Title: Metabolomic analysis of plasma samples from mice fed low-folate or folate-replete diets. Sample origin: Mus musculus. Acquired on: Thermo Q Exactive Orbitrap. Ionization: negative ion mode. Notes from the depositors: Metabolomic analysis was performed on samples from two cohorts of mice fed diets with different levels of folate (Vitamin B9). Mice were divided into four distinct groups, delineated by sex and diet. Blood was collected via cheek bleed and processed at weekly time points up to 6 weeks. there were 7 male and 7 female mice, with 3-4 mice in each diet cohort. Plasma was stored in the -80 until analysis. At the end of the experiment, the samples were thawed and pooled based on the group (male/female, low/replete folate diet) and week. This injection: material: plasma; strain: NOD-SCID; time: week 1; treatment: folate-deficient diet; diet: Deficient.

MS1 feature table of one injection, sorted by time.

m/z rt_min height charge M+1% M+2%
849.610 1.75 3.0e5 - - -
106.041 1.75 3.0e5 - - -
281.123 1.75 3.0e5 - - -
750.550 1.75 3.0e5 1 48 -
390.240 1.75 2.7e5 - - -
254.214 1.75 2.2e5 - - -
376.252 1.75 2.1e5 - - -
283.228 1.75 2.1e5 - - -
431.318 1.75 2.0e5 - - -
333.280 1.75 2.0e5 - - -
784.590 1.75 2.0e5 - - -
96.735 1.75 1.6e5 - - -
255.128 1.77 4.3e5 - - -
209.155 1.77 3.7e5 - - -
443.318 1.77 2.8e5 - - -
279.112 1.77 2.7e5 - - -
368.290 1.77 2.6e5 - - -
247.171 1.77 2.0e5 - - -
393.302 1.77 1.9e5 - - -
494.266 1.77 1.7e5 - - -
71.013 1.77 1.6e5 - - -
248.081 1.79 4.0e5 - - -
293.213 1.79 3.6e5 - - -
475.380 1.79 2.9e5 - - -
419.318 1.79 2.8e5 - - -
507.253 1.79 2.6e5 - - -
439.274 1.79 1.9e5 - - -
567.331 1.79 1.8e5 - - -
361.240 1.79 1.6e5 - - -
136.863 1.79 1.2e5 - - -
389.270 1.81 3.0e5 - - -
289.054 1.81 2.6e5 - - -
599.321 1.81 2.4e5 - - -
265.181 1.81 2.3e5 - - -
235.134 1.81 2.3e5 - - -
764.569 1.81 2.2e5 - - -
433.333 1.81 2.1e5 - - -
862.560 1.81 2.1e5 - - -
220.148 1.81 2.0e5 - - -
608.359 1.83 4.2e5 - - -
603.465 1.83 2.3e5 - - -
232.176 1.83 1.8e5 - - -
196.147 1.83 1.8e5 - - -
94.069 1.83 1.7e5 - - -
210.163 1.83 1.6e5 - - -
492.310 1.85 4.1e5 1 42 -
468.250 1.85 4.0e5 - - -
305.049 1.85 2.9e5 - - -
365.271 1.85 2.3e5 - - -
279.162 1.85 2.1e5 - - -
508.259 1.85 1.8e5 - - -
566.348 1.85 1.8e5 - - -
568.364 1.85 1.7e5 - - -
598.374 1.85 1.7e5 - - -
285.208 1.85 1.7e5 - - -
489.282 1.85 1.6e5 - - -
313.239 1.87 4.1e5 - - -
240.161 1.87 4.1e5 - - -
490.295 1.87 3.8e5 1 34 -
251.129 1.87 3.7e5 - - -
610.376 1.87 3.6e5 1 52 -
550.315 1.87 3.5e5 1 44 -
411.243 1.87 3.2e5 - - -
226.182 1.87 2.3e5 - - -
263.165 1.87 1.8e5 - - -
181.124 1.87 1.7e5 - - -
78.959 1.87 1.5e5 - - -
78.958 1.87 1.5e5 - - -
236.106 1.87 1.4e5 - - -
152.992 1.87 1.4e5 - - -
575.470 1.87 1.3e5 - - -
98.509 1.87 1.2e5 - - -
96.735 1.87 1.2e5 - - -
270.172 1.89 3.0e5 - - -
503.301 1.89 2.5e5 - - -
455.220 1.89 2.5e5 - - -
496.278 1.89 2.4e5 - - -
956.606 1.89 2.4e5 - - -
327.255 1.89 1.8e5 - - -
953.579 1.89 1.8e5 - - -
571.347 1.89 1.4e5 - - -
544.342 1.89 1.3e5 - - -
918.587 1.89 1.2e5 - - -
337.239 1.91 3.9e5 - - -
149.010 1.91 3.3e5 - - -
269.140 1.91 3.2e5 - - -
930.588 1.91 2.3e5 - - -
502.295 1.91 2.1e5 - - -
932.604 1.91 2.0e5 1 64 -
431.220 1.91 1.9e5 - - -
262.145 1.91 1.7e5 - - -
381.205 1.91 1.6e5 - - -
168.116 1.91 1.6e5 - - -
367.214 1.91 1.5e5 - - -
673.485 1.91 1.2e5 - - -
229.145 1.91 1.1e5 - - -
407.221 1.93 4.2e5 1 34 -
187.134 1.93 4.1e5 - - -
528.294 1.93 2.4e5 - - -
166.041 1.93 2.3e5 - - -
436.284 1.93 2.2e5 - - -
540.331 1.93 2.0e5 - - -
249.150 1.93 1.9e5 - - -
954.590 1.93 1.8e5 - - -
750.551 1.93 1.8e5 - - -
449.328 1.93 1.8e5 - - -
942.590 1.93 1.7e5 - - -
349.240 1.93 1.6e5 - - -
125.001 1.93 1.5e5 - - -
722.518 1.93 1.4e5 - - -
363.255 1.93 1.3e5 - - -
163.124 1.93 8.6e4 - - -
211.134 1.95 4.0e5 - - -
570.343 1.95 3.7e5 - - -
199.134 1.95 2.8e5 - - -
335.224 1.95 2.4e5 - - -
179.092 1.95 2.0e5 - - -
410.202 1.95 1.9e5 - - -
90.954 1.95 1.8e5 - - -
568.328 1.95 1.7e5 - - -
841.550 1.95 1.3e5 - - -
233.155 1.95 1.3e5 - - -
268.156 1.95 1.2e5 - - -
109.975 1.95 1.1e5 - - -
721.484 1.95 8.1e4 - - -
162.116 1.96 3.2e5 - - -
928.574 1.96 2.8e5 1 70 -
149.097 1.96 2.4e5 - - -
952.576 1.96 2.4e5 - - -
345.157 1.96 1.8e5 - - -
351.219 1.96 1.5e5 - - -
564.333 1.96 1.4e5 - - -
376.189 1.96 1.1e5 - - -
231.161 1.98 3.2e5 - - -
224.130 1.98 2.8e5 - - -
121.102 1.98 2.6e5 - - -
256.192 1.98 2.4e5 - - -
512.269 1.98 2.3e5 - - -
521.345 1.98 2.0e5 - - -
365.140 1.98 2.0e5 - - -
580.280 1.98 1.6e5 - - -
492.250 1.98 1.4e5 - - -
201.150 1.98 1.3e5 - - -
275.187 1.98 1.3e5 - - -
339.689 2.00 2.7e5 2 59 -
323.223 2.00 2.2e5 - - -
904.574 2.00 2.0e5 - - -
156.116 2.00 1.8e5 - - -
323.162 2.00 1.4e5 - - -
147.118 2.00 1.1e5 - - -
433.333 2.00 9.3e4 - - -
375.185 2.02 3.6e5 - - -
187.089 2.02 2.6e5 - - -
203.129 2.02 2.5e5 - - -
177.092 2.02 2.4e5 - - -
341.234 2.02 1.2e5 - - -
272.187 2.02 8.6e4 - - -
321.208 2.04 2.0e5 - - -
125.900 2.04 1.6e5 - - -
333.208 2.04 1.4e5 - - -
369.157 2.04 1.4e5 - - -
345.208 2.04 1.3e5 - - -
331.160 2.04 1.3e5 - - -
182.965 2.04 1.1e5 - - -
469.254 2.04 1.1e5 - - -
792.545 2.04 9.5e4 - - -
154.100 2.06 4.2e5 - - -
384.186 2.06 3.2e5 - - -
187.098 2.06 2.3e5 - - -
160.066 2.06 1.5e5 - - -
145.124 2.06 1.2e5 - - -
265.218 2.06 1.1e5 - - -
598.316 2.06 9.3e4 - - -
117.019 2.06 9.1e4 - - -
661.390 2.06 7.3e4 - - -
583.258 2.08 2.7e5 1 42 -
329.144 2.08 2.1e5 - - -
225.150 2.08 1.9e5 - - -
425.232 2.08 1.8e5 - - -
321.193 2.08 1.4e5 - - -
243.174 2.08 9.2e4 - - -
148.100 2.10 3.3e5 - - -
307.192 2.10 3.1e5 - - -
213.093 2.10 3.1e5 - - -
170.119 2.10 1.2e5 - - -
263.202 2.10 1.1e5 - - -
299.224 2.10 1.0e5 - - -
794.561 2.10 9.2e4 - - -
130.931 2.10 7.6e4 - - -
415.198 2.12 2.3e5 - - -
299.187 2.12 2.2e5 - - -
169.087 2.12 2.1e5 - - -
153.092 2.12 1.4e5 - - -
379.141 2.12 1.3e5 - - -
323.187 2.12 1.2e5 - - -
220.147 2.12 1.2e5 - - -
355.250 2.12 1.0e5 - - -
817.547 2.12 7.5e4 - - -
344.208 2.14 2.6e5 - - -
147.092 2.14 2.5e5 - - -
245.140 2.14 2.2e5 - - -
125.900 2.14 1.8e5 - - -
331.192 2.14 1.3e5 - - -
109.041 2.14 1.2e5 - - -
313.120 2.14 1.2e5 - - -
668.402 2.14 1.2e5 - - -
197.119 2.14 1.0e5 - - -
327.218 2.14 9.3e4 - - -
700.505 2.14 7.5e4 - - -
261.150 2.14 7.0e4 - - -
240.124 2.14 6.4e4 - - -
142.100 2.16 4.0e5 - - -
249.186 2.16 4.0e5 - - -
173.119 2.16 3.2e5 - - -
246.114 2.16 2.9e5 - - -
186.114 2.16 1.5e5 - - -
363.218 2.16 1.2e5 - - -
239.202 2.16 1.1e5 - - -
181.087 2.16 8.6e4 - - -
466.309 2.16 7.3e4 - - -
673.486 2.16 6.3e4 - - -
263.150 2.18 4.2e5 - - -
179.035 2.18 3.9e5 - - -
153.020 2.18 3.5e5 - - -
183.103 2.18 3.3e5 - - -
127.077 2.18 3.1e5 - - -
380.258 2.18 3.1e5 - - -
356.155 2.18 2.9e5 - - -
145.087 2.18 2.6e5 - - -
311.187 2.18 2.6e5 - - -
295.156 2.18 2.4e5 - - -
365.234 2.18 2.4e5 - - -
135.092 2.18 2.4e5 - - -
212.130 2.18 2.3e5 - - -
376.227 2.18 2.2e5 - - -
140.085 2.18 2.0e5 - - -
141.594 2.18 1.9e5 - - -
325.203 2.18 1.9e5 - - -
307.156 2.18 1.9e5 - - -
273.171 2.18 1.8e5 - - -
313.203 2.18 1.6e5 - - -
295.123 2.18 1.6e5 - - -
196.098 2.18 1.6e5 - - -
353.234 2.18 1.5e5 - - -
201.114 2.18 1.5e5 - - -
263.166 2.18 1.2e5 - - -
305.176 2.18 1.2e5 - - -
154.088 2.18 1.1e5 - - -
175.098 2.18 1.1e5 - - -
227.130 2.18 1.1e5 - - -
166.052 2.18 9.7e4 - - -
489.323 2.18 8.4e4 - - -
850.613 2.18 7.7e4 - - -
227.093 2.18 6.7e4 - - -
215.093 2.18 6.4e4 - - -
236.093 2.20 4.1e5 - - -
242.140 2.20 4.0e5 - - -
243.161 2.20 3.9e5 - - -
99.009 2.20 3.8e5 - - -
185.028 2.20 3.6e5 - - -
279.161 2.20 3.6e5 - - -
256.156 2.20 3.5e5 - - -
258.172 2.20 3.2e5 - - -
279.128 2.20 3.1e5 - - -
429.178 2.20 2.7e5 - - -
149.061 2.20 2.6e5 - - -
285.171 2.20 2.5e5 - - -
163.077 2.20 2.5e5 - - -
337.133 2.20 2.3e5 - - -
237.134 2.20 2.2e5 - - -
393.266 2.20 1.7e5 - - -
163.040 2.20 1.7e5 - - -
491.339 2.20 1.5e5 - - -
125.900 2.20 1.5e5 - - -
246.099 2.20 1.5e5 - - -
271.155 2.20 1.5e5 - - -
189.114 2.20 1.4e5 - - -
214.085 2.20 1.4e5 - - -
246.208 2.20 1.4e5 - - -
229.156 2.20 1.4e5 - - -
185.082 2.20 1.3e5 - - -
201.077 2.20 1.2e5 - - -
199.098 2.20 1.2e5 - - -
261.135 2.20 1.1e5 - - -
335.118 2.20 9.6e4 - - -
341.198 2.20 9.0e4 - - -
243.124 2.20 8.6e4 - - -
177.165 2.20 7.7e4 - - -
91.055 2.20 7.5e4 - - -
211.098 2.20 7.2e4 - - -
277.112 2.21 3.4e5 - - -
826.408 2.21 3.0e5 - - -
400.199 2.21 2.7e5 - - -
410.196 2.21 1.6e5 - - -
909.469 2.21 1.1e5 2 118 -
202.109 2.23 2.4e5 - - -
472.196 2.23 1.3e5 - - -
328.123 2.23 9.8e4 - - -
138.056 2.23 6.8e4 - - -
164.072 2.25 1.2e5 - - -
140.072 2.25 6.7e4 - - -
143.916 2.25 5.5e4 - - -
91.065 2.25 5.0e4 - - -
742.541 2.25 4.4e4 - - -
295.130 2.27 3.1e5 - - -
182.046 2.27 2.1e5 - - -
226.018 2.27 8.5e4 - - -
294.135 2.27 7.7e4 - - -
859.539 2.27 5.8e4 - - -
96.735 2.27 4.4e4 - - -
278.226 2.27 4.3e4 - - -
105.056 2.29 6.2e4 - - -
207.013 2.29 4.9e4 - - -
555.444 2.29 4.5e4 - - -
122.073 2.29 3.5e4 - - -
242.050 2.31 1.5e5 - - -
325.185 2.31 3.4e4 - - -
239.060 2.33 3.2e5 - - -
144.046 2.33 1.1e5 - - -
632.329 2.33 5.3e4 - - -
193.109 2.33 5.2e4 - - -
474.147 2.33 4.0e4 - - -
197.049 2.33 3.9e4 - - -
265.148 2.33 3.8e4 - - -
226.182 2.33 3.8e4 - - -
199.007 2.35 1.0e5 - - -
232.024 2.35 9.4e4 - - -
213.964 2.35 8.7e4 - - -
169.834 2.35 3.7e4 - - -
102.056 2.35 3.6e4 - - -
93.035 2.37 3.2e5 - - -
146.025 2.37 1.2e5 - - -
203.002 2.37 9.5e4 - - -
133.087 2.37 7.3e4 - - -
125.097 2.39 3.3e4 - - -
172.983 2.41 2.5e5 - - -
172.981 2.41 1.2e5 - - -
94.069 2.41 6.8e4 - - -
172.965 2.41 3.2e4 - - -
172.999 2.43 2.5e5 - - -
79.957 2.43 1.9e5 - - -
172.933 2.43 8.2e4 - - -
172.929 2.43 6.6e4 - - -
251.166 2.43 3.9e4 - - -
164.036 2.43 3.5e4 - - -
136.041 2.43 3.4e4 - - -
241.977 2.43 3.3e4 - - -
167.083 2.45 4.8e4 - - -
205.109 2.45 4.4e4 - - -
239.112 2.45 3.6e4 - - -
221.119 2.45 3.5e4 - - -
199.062 2.45 3.3e4 - - -
149.001 2.47 1.6e5 - - -
174.984 2.47 4.1e4 - - -
96.735 2.47 4.0e4 - - -
221.082 2.47 4.0e4 - - -
91.065 2.47 3.6e4 - - -
312.291 2.47 3.2e4 - - -
136.017 2.49 6.1e4 - - -
277.076 2.49 5.2e4 - - -
593.151 2.49 4.1e4 - - -
151.040 2.51 2.4e5 - - -
188.003 2.51 7.2e4 - - -
161.002 2.51 4.3e4 - - -
111.045 2.51 4.1e4 - - -
124.052 2.51 3.6e4 - - -
93.019 2.53 4.9e4 - - -
173.082 2.53 4.0e4 - - -
227.998 2.55 1.3e5 - - -
130.088 2.55 8.4e4 - - -
92.022 2.55 5.9e4 - - -
134.047 2.55 5.0e4 - - -
147.045 2.55 4.9e4 - - -
695.470 2.55 3.4e4 - - -
187.062 2.57 9.3e4 - - -
248.974 2.57 9.2e4 - - -
167.002 2.57 6.7e4 - - -
74.991 2.58 1.2e5 - - -
171.013 2.58 1.1e5 - - -
116.929 2.60 1.3e5 - - -
130.096 2.60 4.6e4 - - -
180.034 2.60 3.5e4 - - -
165.056 2.62 3.2e5 - - -
243.180 2.62 7.3e4 - - -
93.001 2.62 4.9e4 - - -
307.065 2.62 4.5e4 - - -
303.128 2.62 4.4e4 - - -
515.288 2.62 4.3e4 - - -
245.049 2.62 4.1e4 - - -
884.544 2.62 3.7e4 - - -
291.125 2.62 3.6e4 - - -
309.208 2.62 3.2e4 - - -
164.117 2.62 3.2e4 - - -
222.027 2.64 1.6e5 - - -
212.003 2.64 5.3e4 - - -
149.025 2.64 3.9e4 - - -
202.018 2.66 1.0e5 - - -
150.056 2.66 5.6e4 - - -
125.061 2.66 4.7e4 - - -
83.025 2.66 3.3e4 - - -
